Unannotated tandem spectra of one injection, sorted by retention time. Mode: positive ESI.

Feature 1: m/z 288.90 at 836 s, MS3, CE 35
109.0373 (96), 126.9389 (220), 144.9707 (95), 161.0833 (118), 195.0923 (68), 203.0638 (160), 211.0835 (100), 223.0840 (249), 224.8981 (104), 229.0821 (212), 240.9511 (83), 243.1805 (99), 253.1580 (820), 271.1281 (999)

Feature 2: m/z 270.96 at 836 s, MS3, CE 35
81.0261 (190), 96.9564 (224), 126.9840 (533), 150.9397 (159), 163.0361 (168), 164.9919 (140), 176.9699 (160), 180.9656 (303), 192.8965 (335), 207.1988 (122), 223.1020 (129), 235.1949 (395), 241.0692 (555), 252.9836 (999)

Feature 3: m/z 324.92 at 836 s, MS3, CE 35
126.9254 (187), 144.6766 (59), 150.9802 (40), 162.7962 (137), 243.0626 (34), 271.3273 (224), 277.1385 (66), 279.9120 (33), 287.4124 (104), 288.1592 (44), 289.0917 (999), 297.3800 (33), 307.0365 (128)

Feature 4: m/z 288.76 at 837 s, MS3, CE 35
181.1656 (493), 243.6411 (928), 253.1573 (999), 255.8766 (457)

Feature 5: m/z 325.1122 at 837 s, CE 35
126.8954 (41), 144.9085 (80), 162.8289 (135), 216.8997 (37), 229.0061 (24), 240.8730 (31), 247.0702 (26), 253.1022 (57), 258.8788 (150), 271.0579 (247), 288.8307 (999), 307.0281 (124)

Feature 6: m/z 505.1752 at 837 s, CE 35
271.2079 (104), 285.1810 (145), 297.0572 (99), 317.9577 (120), 365.3995 (142), 415.4060 (272), 439.1893 (265), 440.9858 (207), 445.3430 (128), 469.4898 (133), 477.4203 (172), 486.3322 (111), 487.3133 (999), 488.3861 (275)

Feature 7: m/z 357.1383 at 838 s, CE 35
136.0870 (273), 144.0782 (332), 195.0917 (999), 237.1253 (568), 243.1486 (325), 251.9280 (261), 253.9664 (424), 256.1024 (358), 291.1099 (365), 295.2638 (386), 302.3558 (366), 328.3170 (469), 339.2323 (653), 340.2550 (379)

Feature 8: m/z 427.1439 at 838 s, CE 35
161.0894 (115), 265.2034 (834), 270.9645 (251), 288.2997 (134), 316.9860 (145), 325.1535 (276), 336.6993 (234), 345.2501 (261), 359.0616 (200), 373.0594 (254), 381.2953 (313), 390.9586 (399), 408.4867 (999), 409.2708 (667)

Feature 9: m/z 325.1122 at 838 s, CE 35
162.8506 (85), 164.9534 (159), 252.9058 (76), 255.1341 (85), 260.0085 (68), 260.8875 (211), 270.9406 (64), 272.9822 (319), 281.1876 (89), 289.0911 (150), 290.3423 (195), 291.0562 (999), 299.2614 (66), 309.0787 (592)

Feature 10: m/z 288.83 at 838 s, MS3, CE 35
126.9164 (195), 144.9833 (84), 165.1958 (74), 169.0802 (94), 173.0984 (74), 198.9975 (200), 203.0063 (260), 210.8949 (160), 223.1075 (98), 224.9884 (82), 242.7582 (81), 253.0737 (756), 261.4020 (73), 270.9810 (999)

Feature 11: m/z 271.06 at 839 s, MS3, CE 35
108.9026 (80), 123.0271 (60), 127.0126 (308), 145.0485 (143), 181.0869 (146), 188.9927 (50), 193.0798 (134), 207.1695 (183), 211.1563 (62), 223.2543 (110), 225.0477 (52), 235.1616 (389), 241.0887 (649), 253.0934 (999)

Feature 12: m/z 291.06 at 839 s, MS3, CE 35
110.9280 (135), 155.0516 (60), 163.0518 (53), 165.0796 (142), 183.1341 (56), 185.1327 (84), 187.1227 (249), 193.9662 (139), 231.2865 (125), 245.0574 (98), 252.7354 (97), 254.9473 (81), 262.1213 (59), 273.0997 (999)

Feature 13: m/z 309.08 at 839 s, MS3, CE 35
129.0889 (166), 135.7384 (158), 167.0783 (202), 213.1316 (165), 219.1330 (290), 229.1915 (210), 245.0582 (308), 248.0658 (153), 263.2711 (303), 267.4269 (516), 273.2269 (333), 280.6394 (248), 281.2914 (868), 291.1115 (999)

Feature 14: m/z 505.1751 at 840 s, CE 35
325.2277 (125), 335.4049 (101), 342.3644 (395), 343.2067 (437), 361.4048 (221), 421.1445 (158), 439.1912 (88), 451.2149 (88), 456.3369 (296), 459.2406 (359), 486.8286 (999), 487.5687 (222)

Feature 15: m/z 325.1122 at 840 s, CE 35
136.0639 (90), 145.8509 (48), 163.0160 (82), 223.8839 (66), 254.1613 (67), 259.7178 (190), 269.2729 (151), 271.9831 (373), 280.2130 (46), 289.2587 (107), 289.8943 (999), 291.1588 (46), 298.2553 (45), 308.1648 (541)

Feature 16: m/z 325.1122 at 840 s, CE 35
165.0257 (120), 183.0867 (101), 201.0629 (59), 237.0106 (70), 254.9508 (89), 261.0240 (187), 270.9534 (80), 273.0440 (285), 281.0037 (60), 289.0272 (183), 290.2832 (167), 291.0212 (999), 299.0850 (95), 309.2114 (543)

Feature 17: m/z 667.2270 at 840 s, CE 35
277.0846 (182), 324.7072 (225), 343.1961 (75), 367.2493 (58), 404.3162 (135), 486.2589 (398), 487.6638 (207), 502.1747 (452), 577.1174 (255), 605.5369 (88), 607.4658 (104), 623.5409 (67), 631.2586 (115), 649.2382 (999)

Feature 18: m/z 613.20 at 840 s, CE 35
270.8731 (281), 305.1332 (219), 307.2860 (156), 325.0818 (123), 372.0818 (114), 433.3170 (253), 451.2207 (278), 467.0526 (188), 484.2230 (214), 505.2333 (237), 568.6727 (147), 577.3813 (350), 594.1028 (155), 595.3564 (999)

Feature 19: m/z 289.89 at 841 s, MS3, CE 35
127.9140 (263), 194.0116 (196), 254.2536 (999)

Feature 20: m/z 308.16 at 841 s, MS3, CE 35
146.0766 (152), 170.3033 (178), 198.9804 (262), 200.2594 (147), 213.6275 (186), 241.0147 (253), 242.1185 (290), 243.0840 (194), 248.2931 (178), 260.3375 (126), 262.1982 (205), 272.1288 (163), 280.0630 (313), 290.0836 (999)

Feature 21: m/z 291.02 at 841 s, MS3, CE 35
164.8998 (98), 188.2140 (105), 191.9790 (101), 206.7864 (117), 217.1519 (125), 224.8085 (207), 232.1535 (147), 235.2871 (113), 245.1277 (99), 255.1327 (418), 261.3769 (80), 263.1013 (198), 269.0328 (98), 273.1072 (999)

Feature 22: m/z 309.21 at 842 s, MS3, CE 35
183.2423 (163), 221.0441 (364), 231.2123 (222), 239.0729 (266), 243.3666 (343), 248.8398 (173), 260.3293 (185), 260.9391 (268), 263.0785 (531), 267.3068 (453), 273.1376 (465), 281.2576 (999), 291.1651 (888), 292.3636 (370)

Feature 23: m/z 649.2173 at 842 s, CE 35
253.1292 (134), 271.0289 (81), 289.0234 (57), 307.1417 (101), 324.9489 (999), 361.2427 (67), 469.1022 (125), 486.3998 (43), 487.1981 (232), 515.4698 (76), 565.4030 (54), 605.5383 (65), 613.5343 (44), 631.1913 (234)

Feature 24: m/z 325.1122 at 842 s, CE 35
126.9383 (34), 145.9741 (32), 162.9223 (81), 163.9549 (77), 230.0192 (41), 241.8864 (49), 248.0312 (24), 253.9313 (88), 259.1937 (59), 259.9285 (127), 271.9843 (316), 289.3509 (300), 290.0457 (999), 308.0468 (277)

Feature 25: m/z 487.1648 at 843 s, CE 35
182.1338 (158), 232.2855 (85), 259.2511 (87), 271.8475 (82), 288.7479 (234), 289.9358 (264), 306.8157 (86), 308.0792 (72), 324.9688 (672), 326.0730 (999), 452.2791 (229), 469.2442 (212), 470.2213 (651), 475.3623 (115)

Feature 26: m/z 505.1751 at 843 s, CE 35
165.0461 (53), 182.0345 (481), 326.1930 (142), 338.2239 (34), 343.3553 (27), 344.3623 (36), 359.3475 (30), 395.2358 (20), 469.1890 (44), 470.1723 (67), 487.4030 (206), 488.2659 (999)

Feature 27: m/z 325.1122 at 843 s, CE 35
162.9637 (77), 164.9857 (130), 183.0433 (110), 242.8588 (67), 254.9138 (174), 258.8332 (99), 260.9457 (328), 267.0122 (97), 271.1177 (70), 272.9642 (303), 288.9131 (224), 291.1143 (999), 299.0987 (59), 309.0916 (779)

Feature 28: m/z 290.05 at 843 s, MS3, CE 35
146.1598 (309), 163.9205 (305), 181.9329 (552), 242.0862 (250), 244.2108 (999), 272.2504 (461)

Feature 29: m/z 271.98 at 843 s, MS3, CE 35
97.0441 (291), 97.8027 (369), 108.0864 (740), 152.0055 (633), 174.1329 (654), 181.0524 (473), 192.9684 (375), 206.3913 (343), 207.8954 (472), 236.0422 (551), 242.0437 (342), 254.2117 (999)

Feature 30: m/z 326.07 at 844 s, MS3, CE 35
162.8332 (100), 281.3374 (118), 289.8537 (275), 308.3440 (999)

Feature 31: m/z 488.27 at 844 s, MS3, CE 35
182.1988 (33), 183.4021 (56), 220.1551 (26), 308.2505 (215), 326.2293 (999), 356.2780 (23), 422.2148 (193), 452.3362 (189), 459.9907 (63), 463.6812 (33), 470.2032 (323)

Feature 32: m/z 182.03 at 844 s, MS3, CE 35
136.0270 (241), 165.0577 (999)

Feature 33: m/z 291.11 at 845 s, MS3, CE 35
88.0348 (316), 129.0475 (121), 129.9726 (196), 164.4957 (95), 194.8745 (100), 199.1823 (82), 223.1500 (127), 243.1436 (242), 247.2205 (190), 253.2064 (116), 255.0611 (106), 261.0200 (265), 262.9742 (234), 273.0707 (999)

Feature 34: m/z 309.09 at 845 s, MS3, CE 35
179.1620 (337), 219.0541 (185), 239.3319 (200), 242.7353 (281), 245.0931 (152), 249.1369 (494), 261.1926 (183), 263.5424 (148), 265.4217 (282), 267.1652 (137), 273.1888 (127), 281.1696 (817), 289.2186 (171), 290.9918 (999)

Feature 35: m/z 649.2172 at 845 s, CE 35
271.0427 (316), 289.0648 (198), 325.0104 (999), 450.8785 (58), 470.0582 (25), 487.0748 (309), 604.5495 (45), 612.6299 (89), 622.3300 (95), 631.3725 (305)

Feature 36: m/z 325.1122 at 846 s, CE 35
127.0095 (44), 127.9778 (92), 162.9206 (114), 163.9171 (176), 190.1352 (49), 253.9272 (91), 259.0270 (71), 259.8649 (114), 269.2558 (261), 272.1612 (344), 280.2636 (88), 289.8900 (999), 290.7116 (35), 308.1592 (529)

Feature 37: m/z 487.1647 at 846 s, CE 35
182.0774 (231), 271.2591 (166), 289.2295 (155), 307.1680 (96), 308.1584 (144), 310.1617 (95), 324.8543 (471), 326.0503 (999), 344.2220 (144), 361.1700 (95), 428.3509 (117), 444.5005 (102), 452.1226 (144), 470.1790 (638)

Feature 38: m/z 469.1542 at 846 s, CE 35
162.9097 (84), 271.1618 (200), 289.1134 (220), 306.8904 (465), 325.1433 (494), 353.7212 (76), 359.4032 (81), 379.2978 (142), 403.1017 (72), 414.9373 (80), 433.2067 (167), 439.3748 (159), 451.2352 (999), 460.0195 (118)

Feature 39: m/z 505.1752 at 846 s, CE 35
164.9181 (69), 182.0810 (617), 326.1642 (108), 342.9256 (37), 344.0537 (107), 362.1398 (38), 422.3372 (32), 451.3956 (24), 452.3039 (22), 469.2612 (44), 470.2089 (81), 478.2692 (23), 488.1264 (999)

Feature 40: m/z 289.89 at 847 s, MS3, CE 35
126.9620 (298), 162.1871 (730), 234.1850 (586), 254.2530 (243), 260.0926 (999), 272.1636 (300)

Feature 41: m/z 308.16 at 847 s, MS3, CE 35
143.0621 (130), 146.2133 (194), 200.1788 (209), 214.3637 (330), 225.8095 (231), 260.0725 (999), 262.3876 (300), 272.1590 (342), 289.8100 (454)

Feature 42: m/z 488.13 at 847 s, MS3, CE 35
181.8218 (32), 194.0848 (20), 290.6566 (23), 298.0925 (27), 308.2741 (305), 326.2105 (999), 410.3430 (50), 414.4056 (22), 422.2645 (148), 434.4117 (53), 444.6151 (31), 452.3237 (79), 460.2455 (23), 470.1285 (367)

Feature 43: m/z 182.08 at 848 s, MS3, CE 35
136.0460 (304), 165.0122 (999)

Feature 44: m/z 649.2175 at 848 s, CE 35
223.0880 (83), 325.0680 (999), 335.8809 (86), 342.9752 (48), 451.1617 (186), 469.3513 (190), 481.5249 (47), 486.9631 (255), 503.6829 (45), 521.4402 (62), 565.5541 (118), 601.3118 (59), 630.9558 (415), 631.7427 (93)

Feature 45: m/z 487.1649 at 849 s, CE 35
182.1663 (304), 254.0777 (162), 258.9865 (93), 271.9636 (244), 288.9589 (89), 289.7082 (311), 306.9710 (164), 308.3069 (115), 324.9504 (999), 326.0510 (982), 348.1039 (104), 442.2328 (97), 452.0489 (123), 470.1560 (347)

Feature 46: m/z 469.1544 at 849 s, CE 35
145.0623 (107), 259.0315 (69), 271.2880 (70), 288.9107 (402), 306.8836 (779), 324.9818 (999), 379.2716 (64), 403.0097 (67), 415.1394 (54), 432.9714 (421), 442.1883 (69), 450.2872 (79), 451.1749 (710), 460.3106 (152)

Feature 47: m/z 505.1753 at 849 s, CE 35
164.8660 (71), 182.0776 (445), 326.2215 (197), 344.3423 (39), 362.1874 (50), 374.1207 (31), 415.7265 (33), 441.4451 (49), 446.1858 (27), 470.3820 (140), 478.0717 (30), 487.3593 (61), 488.3372 (999), 496.2637 (40)

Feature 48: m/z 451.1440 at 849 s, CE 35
144.9687 (173), 162.9554 (487), 184.8820 (148), 213.0424 (759), 224.9907 (128), 241.0668 (999), 253.1093 (475), 271.0029 (644), 288.9633 (951), 391.1395 (129), 397.0515 (214), 415.2773 (139), 432.3288 (177), 433.1433 (488)

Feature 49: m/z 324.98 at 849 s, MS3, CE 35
226.9751 (270), 238.3046 (621), 270.6046 (300), 289.2401 (999), 295.0053 (684)

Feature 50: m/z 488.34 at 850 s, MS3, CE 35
308.4537 (100), 326.1923 (999), 411.3037 (25), 422.3759 (122), 424.1324 (30), 452.4386 (109), 470.3275 (390)

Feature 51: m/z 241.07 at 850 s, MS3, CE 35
61.0837 (167), 84.9559 (161), 96.5946 (88), 116.8908 (441), 123.0324 (97), 135.0792 (134), 148.8120 (274), 157.6324 (66), 176.8889 (56), 184.8904 (174), 194.9901 (999), 213.0799 (469), 223.1523 (132)

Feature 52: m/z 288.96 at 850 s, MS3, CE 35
98.9000 (256), 156.7172 (618), 177.2223 (999), 253.3315 (528)

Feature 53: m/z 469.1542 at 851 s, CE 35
211.1159 (92), 270.3038 (101), 271.0004 (201), 289.0252 (397), 307.0018 (727), 325.0083 (661), 403.0953 (180), 409.2794 (81), 415.1184 (104), 427.2957 (134), 433.2957 (201), 441.4446 (56), 451.1366 (999), 460.1196 (103)

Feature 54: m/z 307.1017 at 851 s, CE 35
144.8817 (134), 162.9902 (110), 181.1421 (79), 199.0025 (164), 224.9511 (71), 229.1851 (159), 235.0417 (71), 241.0234 (68), 242.9789 (99), 253.1301 (126), 261.0596 (174), 271.0800 (372), 279.1568 (114), 289.0710 (999)

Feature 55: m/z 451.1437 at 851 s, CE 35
162.9535 (245), 184.9927 (60), 212.9364 (231), 241.1051 (999), 253.0855 (194), 258.8824 (59), 261.2915 (61), 271.1538 (563), 288.8997 (798), 372.8883 (70), 397.1256 (63), 415.2121 (241), 432.1817 (144), 433.1833 (263)

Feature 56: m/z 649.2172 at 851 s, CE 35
289.1703 (147), 325.3149 (999), 326.1468 (144), 344.1636 (174), 378.2256 (124), 469.1163 (234), 470.1804 (90), 487.5546 (184), 506.3095 (157), 524.2928 (108), 546.4285 (117), 614.1650 (275), 631.8989 (244), 632.5004 (102)

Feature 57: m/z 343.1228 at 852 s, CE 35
180.9626 (142), 217.9969 (185), 232.1544 (267), 241.2004 (169), 271.2261 (117), 276.9527 (173), 283.1804 (224), 300.2849 (115), 306.0548 (243), 306.8340 (145), 308.2202 (102), 315.2324 (244), 324.2338 (999), 325.2095 (747)

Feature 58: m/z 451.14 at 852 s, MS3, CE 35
212.8142 (197), 271.2370 (999), 343.0894 (214), 361.2370 (277), 391.1230 (197), 433.4193 (454), 442.1403 (860)

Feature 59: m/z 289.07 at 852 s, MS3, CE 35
120.8413 (122), 144.7881 (247), 190.9167 (217), 192.8464 (116), 199.1375 (141), 204.8281 (360), 208.8059 (189), 211.0970 (176), 217.0347 (230), 241.2520 (326), 253.2665 (169), 259.0402 (436), 261.1931 (264), 271.1097 (999)

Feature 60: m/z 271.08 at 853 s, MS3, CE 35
99.4033 (555), 141.0079 (277), 207.2634 (425), 210.9626 (147), 215.1966 (160), 225.0695 (999), 235.1241 (472), 241.3706 (134), 243.3073 (630), 252.9368 (828)

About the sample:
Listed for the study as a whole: food metagenome, blank sample
Acquired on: LTQ-FT (Thermo Fisher Scientific)
Run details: food: Honey; organism: food metagenome
Project: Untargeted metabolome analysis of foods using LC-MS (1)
